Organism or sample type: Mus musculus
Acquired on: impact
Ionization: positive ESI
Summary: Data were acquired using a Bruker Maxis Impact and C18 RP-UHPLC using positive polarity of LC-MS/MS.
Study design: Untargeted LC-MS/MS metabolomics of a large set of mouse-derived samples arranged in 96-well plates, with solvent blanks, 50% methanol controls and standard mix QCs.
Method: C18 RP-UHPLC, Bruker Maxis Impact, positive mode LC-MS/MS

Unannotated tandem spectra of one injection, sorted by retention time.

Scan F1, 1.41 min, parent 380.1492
84.045 69
84.081 122
100.075 55
104.052 167
110.072 49
120.081 999
121.082 70
126.055 242
129.064 56
129.100 68
136.075 109
144.065 528
147.048 193
150.058 147
154.047 68
164.073 410
167.084 134
170.092 56
171.076 85
180.101 58
183.112 113
189.087 225
199.106 55
201.123 119
213.089 95
215.083 54
219.149 152
261.087 96

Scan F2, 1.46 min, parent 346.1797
70.066 503
72.081 94
84.046 57
84.081 93
129.098 65
136.074 109
150.057 261
169.133 999
170.135 78
197.127 220
249.129 100

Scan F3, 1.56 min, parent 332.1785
72.080 65
84.081 128
107.049 333
114.092 55
124.039 68
129.103 212
136.075 161
149.061 63
159.075 49
171.149 53
206.117 999

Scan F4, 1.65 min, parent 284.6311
70.066 144
84.082 76
102.056 57
103.053 206
110.071 63
112.087 138
120.080 999
121.083 157
125.071 62
129.100 72
130.068 57
153.097 48
167.093 47
175.118 68
181.094 55
183.123 89
199.101 64
273.121 47

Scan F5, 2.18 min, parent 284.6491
83.061 60
86.096 79
93.043 50
104.052 88
110.072 999
111.074 64
115.053 48
130.065 43
132.080 185
136.084 89
142.065 76
156.076 245
157.133 40
159.091 208
166.060 65
170.059 355
171.060 45
172.116 52
181.107 67
183.111 75
191.092 57
192.075 89
209.101 65
235.115 43

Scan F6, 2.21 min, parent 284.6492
70.067 42
84.044 42
84.080 84
86.096 76
110.071 999
111.077 52
116.070 54
117.057 54
129.102 88
132.081 140
136.086 134
138.091 66
142.063 48
148.085 46
156.077 170
159.092 97
166.062 62
170.060 167
181.110 86
192.076 59
209.101 64
235.118 67
240.170 42

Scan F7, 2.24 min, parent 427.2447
70.067 75
72.081 87
84.048 53
84.082 323
86.097 117
102.054 64
127.085 73
129.065 63
129.102 999
130.103 71
136.075 212
141.103 96
155.083 65
162.075 54
172.111 53
212.104 105
226.154 153
229.126 48
239.149 68
240.132 148
241.131 50
244.131 51
262.141 76
269.122 65
297.158 52
341.178 130
375.219 64
425.212 49

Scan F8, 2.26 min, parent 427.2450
70.067 113
84.045 53
84.081 289
86.096 41
102.055 56
110.095 53
120.081 45
127.085 73
129.102 999
130.105 100
132.102 49
136.076 219
137.079 50
141.100 134
155.079 83
186.124 46
195.113 55
226.155 181
229.129 49
239.149 72
240.134 106
241.127 70
269.123 46
272.124 48
286.135 42
341.182 169
342.191 45
375.225 94

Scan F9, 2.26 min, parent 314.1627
103.054 193
110.073 47
112.086 92
115.086 54
120.080 999
121.084 85
129.100 120
136.076 43
166.085 52
169.106 90
197.104 45
212.101 42
227.114 145
237.096 45
253.163 83

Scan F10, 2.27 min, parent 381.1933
70.066 73
84.080 130
86.097 63
103.054 67
110.070 251
113.071 50
115.086 57
120.080 999
121.082 93
129.101 284
136.075 51
141.102 194
162.100 67
166.060 114
166.085 276
169.097 366
181.095 44
207.087 60
207.125 119
217.079 42
225.097 86
235.117 317
268.165 49
294.167 40
306.121 44
322.148 47
360.195 41

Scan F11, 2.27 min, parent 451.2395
72.081 97
84.044 45
86.096 45
87.056 94
110.071 92
112.087 44
114.090 78
120.080 58
129.100 77
130.049 67
136.074 163
141.066 51
148.059 67
159.112 999
160.118 92
171.113 44
187.107 130
195.068 50
212.098 54
216.133 43
241.128 100
247.125 52
258.150 70
301.170 90
320.156 44
338.179 67
341.163 117
386.204 83

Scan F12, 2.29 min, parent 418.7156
86.096 48
91.054 62
119.049 87
120.082 47
129.101 87
136.075 999
137.080 88
158.091 56
159.094 51
159.112 155
171.113 72
175.118 123
178.085 63
187.105 67
199.106 54
223.107 129
251.102 70
259.140 100
356.191 155
373.221 130

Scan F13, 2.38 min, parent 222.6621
84.081 875
85.084 56
86.097 196
129.101 999
130.104 62
152.143 127
197.164 109

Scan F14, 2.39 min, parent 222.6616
84.081 695
86.097 287
129.102 999
130.102 60
152.142 105
197.163 46

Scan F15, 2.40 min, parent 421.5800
72.081 44
84.081 71
86.096 59
110.071 79
115.087 43
127.087 52
129.101 218
130.065 313
131.067 64
132.080 156
136.075 208
141.102 51
144.079 132
145.074 65
157.134 46
159.090 999
160.094 123
170.059 417
171.061 60
186.126 270
187.086 257
196.112 46
213.138 169
241.132 272
258.158 401
259.161 46
269.128 69

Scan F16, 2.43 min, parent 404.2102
70.066 84
72.081 76
84.081 361
86.096 295
91.054 80
110.070 472
111.073 61
112.084 124
113.068 89
115.086 61
119.047 78
120.078 134
129.101 684
130.050 143
130.103 73
136.075 999
137.079 86
139.086 86
140.080 61
141.100 87
155.083 63
156.078 132
157.106 87
173.127 167
187.143 159
215.137 68
226.116 80
251.112 75

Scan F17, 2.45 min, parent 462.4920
70.065 95
84.044 58
84.081 261
86.097 129
102.054 87
104.051 132
110.070 185
120.081 102
127.085 65
129.064 60
129.102 999
130.048 142
130.105 110
136.075 73
141.101 73
147.075 160
158.098 180
185.162 95
186.123 60
203.120 224
212.100 93
226.154 188
229.126 69
239.150 62
240.133 91
267.109 78
341.181 80
375.221 65

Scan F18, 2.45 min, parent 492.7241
72.082 160
84.082 192
86.097 300
104.050 185
110.071 183
113.070 132
120.079 209
129.064 108
129.101 999
130.105 118
136.074 280
156.078 124
157.097 124
161.074 165
165.054 141
182.079 102
186.086 99
189.068 112
201.123 114
202.081 176
226.120 130
230.074 185
240.132 299
244.133 178
246.082 104
280.128 99
297.155 180
429.201 125

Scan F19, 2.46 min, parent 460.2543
70.065 105
84.081 294
86.098 126
102.053 85
104.052 169
110.072 197
120.079 343
127.086 76
129.101 999
130.049 144
136.075 114
141.100 86
147.076 187
155.080 134
158.098 224
185.163 110
195.111 87
201.123 70
203.121 256
212.098 95
213.158 105
226.153 209
239.148 73
240.132 162
323.205 108
341.176 128
375.223 79
456.240 99

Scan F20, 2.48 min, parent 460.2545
70.066 148
84.044 74
84.081 187
86.096 158
102.054 66
104.053 96
110.070 111
120.080 204
127.085 104
129.102 999
130.047 108
130.106 69
136.074 153
141.101 86
147.074 72
155.080 72
158.099 131
186.123 72
195.109 72
201.124 62
203.118 151
226.153 116
237.132 81
240.134 107
323.207 63
341.180 62
375.222 79
456.249 75

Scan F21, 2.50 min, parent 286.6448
83.060 65
84.081 101
86.096 155
95.062 42
108.055 72
110.071 999
120.081 58
122.070 100
124.083 42
129.102 121
134.070 57
138.065 54
152.081 209
166.060 108
167.090 154
179.090 120
185.101 43
195.085 67
197.101 167
207.085 46
208.071 133
213.077 63
225.096 252
239.149 83
241.072 47

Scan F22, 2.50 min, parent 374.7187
72.081 96
84.045 122
84.081 268
86.097 127
103.053 116
110.071 198
119.048 67
120.080 999
121.085 117
129.066 54
129.102 725
130.100 62
136.074 154
138.127 62
139.084 72
141.102 57
155.116 61
156.070 60
157.103 55
165.100 113
171.150 56
183.148 105
239.149 129
240.135 250
256.172 67
321.189 68
338.215 58
339.202 78

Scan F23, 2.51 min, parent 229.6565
70.066 74
86.096 115
112.087 140
115.086 270
127.087 104
130.098 49
138.055 374
155.080 110
180.076 102
185.102 83
197.102 999
198.104 92
214.128 127

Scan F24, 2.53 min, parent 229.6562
70.065 198
84.080 146
85.064 59
86.096 232
110.070 147
112.084 209
113.070 57
114.055 94
115.088 278
120.081 86
127.082 60
129.102 73
138.058 326
140.083 58
155.081 219
169.109 72
180.076 114
183.092 92
185.103 133
197.102 999
198.103 80
214.128 151
225.170 54

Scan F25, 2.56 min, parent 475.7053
70.066 132
84.081 256
86.096 124
110.071 96
120.080 999
121.084 179
129.101 501
130.086 154
133.060 105
136.075 96
147.074 113
147.111 324
169.132 475
185.053 103
197.126 135
203.064 141
215.101 97
217.130 105
226.117 97
231.060 157
244.090 88
245.121 85
262.137 464
312.152 99
346.082 116
377.163 164
402.171 202
402.675 91

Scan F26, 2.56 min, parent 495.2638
84.045 154
84.081 366
86.097 151
101.069 112
102.054 98
110.071 729
120.080 227
129.101 999
130.049 157
130.103 96
131.081 166
136.075 370
147.076 208
156.077 97
159.075 125
161.092 161
169.093 101
171.074 179
189.083 94
197.094 210
225.094 166
228.125 92
256.124 114
266.111 147
275.169 336
312.129 100
383.166 123
442.201 93

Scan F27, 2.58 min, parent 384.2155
70.064 49
72.081 71
84.045 191
84.081 373
86.096 361
110.071 281
112.086 78
115.086 77
119.048 84
120.077 165
121.081 55
129.101 859
130.050 52
130.105 98
136.073 999
137.076 100
139.086 59
143.117 61
155.083 50
156.075 54
165.054 52
173.127 129
175.116 61
183.148 52
200.138 71
207.111 112
239.153 52
240.132 48

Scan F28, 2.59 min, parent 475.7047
70.066 176
84.081 248
86.096 250
103.053 143
110.071 126
120.079 999
121.081 147
129.101 688
130.087 136
136.073 136
147.111 165
155.116 90
166.086 164
169.132 458
185.054 155
197.126 145
200.137 453
203.065 159
209.092 121
226.118 125
231.060 212
231.121 91
262.136 305
263.140 91
346.084 122
377.161 183
402.170 237
402.673 133

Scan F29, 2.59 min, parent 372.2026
70.066 190
72.081 225
84.081 513
86.096 530
104.052 176
110.070 498
112.084 136
116.070 247
120.079 610
129.101 723
130.102 147
136.074 436
137.077 105
143.117 999
144.122 107
156.076 325
157.101 147
157.133 113
158.091 364
171.113 339
173.129 104
175.117 669
196.093 105
203.063 138
203.121 117
273.116 264
290.144 98
342.139 99

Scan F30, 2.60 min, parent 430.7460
70.066 87
84.044 84
84.081 367
86.096 248
102.054 108
110.070 263
112.087 79
115.086 98
120.079 266
129.101 999
130.104 103
132.100 113
136.073 159
143.118 120
155.082 113
156.075 104
157.131 84
171.110 80
172.108 87
173.127 98
183.146 240
186.123 120
201.123 105
211.144 102
226.150 135
229.117 145
240.133 134
316.184 78

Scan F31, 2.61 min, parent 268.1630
84.044 55
84.080 318
86.095 82
103.053 283
110.071 41
120.080 999
121.082 109
129.101 495
130.049 168
147.075 73
152.140 59
197.164 70
224.175 47

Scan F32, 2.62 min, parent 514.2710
84.080 184
86.096 154
104.052 132
120.078 359
126.054 119
129.101 999
136.074 158
141.100 107
144.063 376
155.080 156
157.096 118
158.095 110
166.085 135
173.127 101
183.112 130
186.086 193
187.069 87
187.142 118
189.085 238
195.114 83
201.120 162
203.119 142
204.097 165
217.077 85
226.153 210
323.203 125
341.181 96
472.269 101

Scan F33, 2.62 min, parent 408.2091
70.065 83
84.044 127
84.080 402
86.096 315
102.054 79
110.070 374
112.083 110
115.083 84
120.079 721
127.083 73
129.101 999
130.048 164
136.074 469
156.077 68
165.052 76
183.110 149
184.105 77
197.125 73
201.121 245
203.119 114
212.102 65
239.148 145
240.134 96
253.160 74
255.142 70
256.177 71
266.159 70
363.173 77

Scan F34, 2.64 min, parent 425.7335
70.065 49
84.081 173
86.096 406
102.055 109
110.070 169
112.086 57
120.080 181
129.101 474
130.084 96
130.101 51
136.074 999
137.076 111
147.110 162
157.131 87
173.089 49
199.069 55
216.096 150
233.090 136
244.090 280
249.155 74
250.114 82
260.192 47
261.083 71
278.111 222
298.103 53
315.127 90
331.225 62
407.153 112

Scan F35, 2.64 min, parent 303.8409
72.081 300
84.081 259
86.096 590
110.070 999
112.086 85
120.080 147
129.101 729
130.063 79
130.104 127
132.080 177
132.101 625
133.102 82
136.076 87
143.116 439
144.079 193
146.060 100
146.117 265
156.076 137
157.132 91
159.090 387
166.060 121
170.058 110
178.131 88
188.069 191
203.138 278
209.087 97
244.126 89
270.116 199

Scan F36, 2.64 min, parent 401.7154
84.044 102
84.081 272
86.096 694
102.054 397
110.070 367
115.049 189
120.079 279
129.101 675
130.049 105
130.087 186
136.074 398
141.100 154
145.094 152
147.111 221
156.078 109
156.102 243
157.131 154
159.111 108
183.110 102
187.067 116
201.088 113
201.121 999
202.125 126
216.096 131
244.090 590
260.195 109
288.199 138
315.128 219

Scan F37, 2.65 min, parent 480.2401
70.066 130
84.045 210
84.081 315
86.096 793
110.070 600
120.077 323
122.070 147
129.100 781
136.074 507
143.116 140
157.132 131
159.076 124
167.092 396
173.127 238
178.058 218
195.086 999
233.148 196
252.106 737
260.112 140
282.141 151
288.116 146
295.148 140
323.144 250
345.131 131
363.230 128
380.165 265
381.207 140
437.183 225

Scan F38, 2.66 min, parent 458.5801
72.081 325
84.044 249
84.081 168
86.096 295
102.054 318
110.070 250
120.079 162
127.048 154
129.100 999
130.047 159
136.074 222
143.116 201
145.057 163
147.075 160
155.080 141
161.090 212
171.112 269
171.147 934
173.054 266
173.126 143
185.163 122
199.142 786
200.141 146
201.123 98
217.080 160
245.073 100
298.212 122
302.094 133

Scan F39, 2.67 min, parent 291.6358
70.065 108
84.045 208
84.080 116
102.056 54
103.054 112
104.052 62
110.069 112
112.085 394
115.085 172
120.080 999
121.081 96
129.101 130
130.067 55
136.073 71
138.066 76
145.049 64
166.085 68
181.096 169
185.100 179
209.089 135
210.072 59
223.111 53
227.102 111
240.141 325
251.111 106
268.137 532
269.122 550
286.148 122

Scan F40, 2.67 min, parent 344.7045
70.066 146
84.046 193
84.080 370
86.096 437
98.059 84
103.054 80
110.070 267
112.086 132
115.087 88
120.080 318
127.088 95
129.101 999
136.076 198
140.080 82
141.101 87
146.116 331
154.096 419
155.079 403
156.074 138
157.131 86
166.051 84
172.106 96
173.128 86
197.126 99
201.118 105
239.148 90
240.132 105
256.170 78

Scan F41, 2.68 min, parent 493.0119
70.066 116
84.080 280
86.096 172
102.054 99
104.052 180
110.069 88
120.080 117
129.101 999
130.104 122
136.074 279
141.101 83
150.056 95
155.079 97
158.098 167
159.095 91
187.105 532
201.120 157
203.119 351
212.101 123
215.100 221
226.116 90
226.153 177
228.167 84
240.131 139
272.121 86
323.205 80
341.180 231
438.233 107

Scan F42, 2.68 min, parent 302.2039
70.065 105
72.081 141
84.045 89
84.080 463
86.096 360
102.053 78
103.055 188
110.070 236
112.086 131
115.086 75
120.079 907
121.082 259
129.101 999
130.098 79
132.100 161
136.075 189
139.086 115
140.075 74
143.116 178
146.115 130
151.084 111
157.104 120
185.102 97
197.126 74
203.099 158
243.128 79
283.123 94
287.148 84

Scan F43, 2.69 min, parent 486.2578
70.066 361
84.044 233
84.081 190
86.096 775
102.054 348
110.069 174
120.079 164
129.100 999
130.048 386
136.074 350
140.069 380
141.101 231
142.121 212
147.074 384
155.079 163
169.095 256
173.090 365
183.147 882
185.090 279
187.140 242
195.075 189
203.100 910
211.142 407
213.086 285
226.152 299
231.095 665
248.122 194
325.183 341

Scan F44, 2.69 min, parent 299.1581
70.065 92
84.045 74
84.081 143
86.097 77
103.053 154
110.070 63
112.086 109
115.086 47
120.079 999
121.084 90
129.101 207
136.074 48
140.076 45
157.105 79
287.148 169

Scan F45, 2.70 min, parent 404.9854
72.081 152
84.045 85
84.080 264
86.096 404
110.070 201
120.080 135
129.100 999
130.063 97
130.102 101
132.100 97
136.073 103
143.116 243
144.064 231
155.115 128
159.090 237
167.079 162
170.059 97
171.111 162
173.126 170
182.127 71
187.083 81
213.140 79
216.131 98
217.135 87
228.131 92
237.133 94
241.131 85
258.155 112

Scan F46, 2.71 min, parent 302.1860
70.065 78
84.043 140
84.080 572
85.083 81
86.096 302
103.056 82
110.071 289
112.088 175
115.085 82
120.079 519
121.082 182
129.101 999
130.049 75
130.083 85
130.105 107
132.098 63
136.072 102
139.086 85
141.100 76
144.067 66
151.086 80
157.095 69
159.087 73
181.094 80
197.096 93
197.128 66
226.115 65
287.143 85

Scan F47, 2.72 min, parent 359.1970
70.066 314
72.082 196
84.043 167
84.081 239
86.096 683
102.054 152
104.052 206
110.070 890
112.086 196
115.085 297
120.079 364
128.106 173
129.101 546
133.029 301
136.075 254
143.116 119
150.056 226
155.087 168
157.097 271
173.125 999
185.095 146
189.085 132
197.099 136
201.121 303
217.107 146
237.130 169
254.158 125
313.194 120

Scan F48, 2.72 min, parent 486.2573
70.065 202
84.044 193
84.082 268
86.096 696
102.054 352
110.069 271
120.079 166
129.100 999
130.049 239
136.074 336
140.069 204
141.100 162
142.120 202
147.074 254
169.096 169
173.091 280
183.110 164
183.147 636
185.092 161
187.141 154
197.126 252
201.121 149
203.099 545
211.142 197
215.137 167
226.152 232
231.095 339
325.178 150

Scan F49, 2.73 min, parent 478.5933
70.066 176
84.044 205
84.081 203
86.096 402
102.054 126
104.052 133
110.070 999
120.079 373
129.067 107
129.101 913
130.104 110
136.074 555
141.065 103
150.056 127
157.095 231
159.077 119
167.082 126
173.126 708
182.077 174
185.093 128
186.086 103
201.121 400
215.134 125
217.105 147
223.153 447
251.147 123
260.101 122
296.167 104

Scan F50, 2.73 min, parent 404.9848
72.081 127
84.044 462
84.081 312
86.095 427
102.055 241
110.070 275
112.086 153
115.085 125
120.080 999
129.064 465
129.100 988
132.099 125
136.076 188
143.116 159
144.064 169
145.096 121
146.116 180
159.089 323
167.079 213
171.109 142
173.127 288
195.072 144
197.127 263
201.119 131
225.125 127
256.163 157
257.148 121
273.094 153

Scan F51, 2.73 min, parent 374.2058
70.067 146
72.081 233
84.044 134
84.080 375
86.096 812
102.054 95
110.069 338
120.080 777
129.063 97
129.101 907
130.101 102
136.074 209
139.083 105
140.070 293
143.116 999
144.119 106
146.117 172
157.098 91
159.089 130
171.111 299
184.107 205
185.092 231
203.136 240
209.091 113
226.116 120
226.154 95
259.126 150
357.211 91
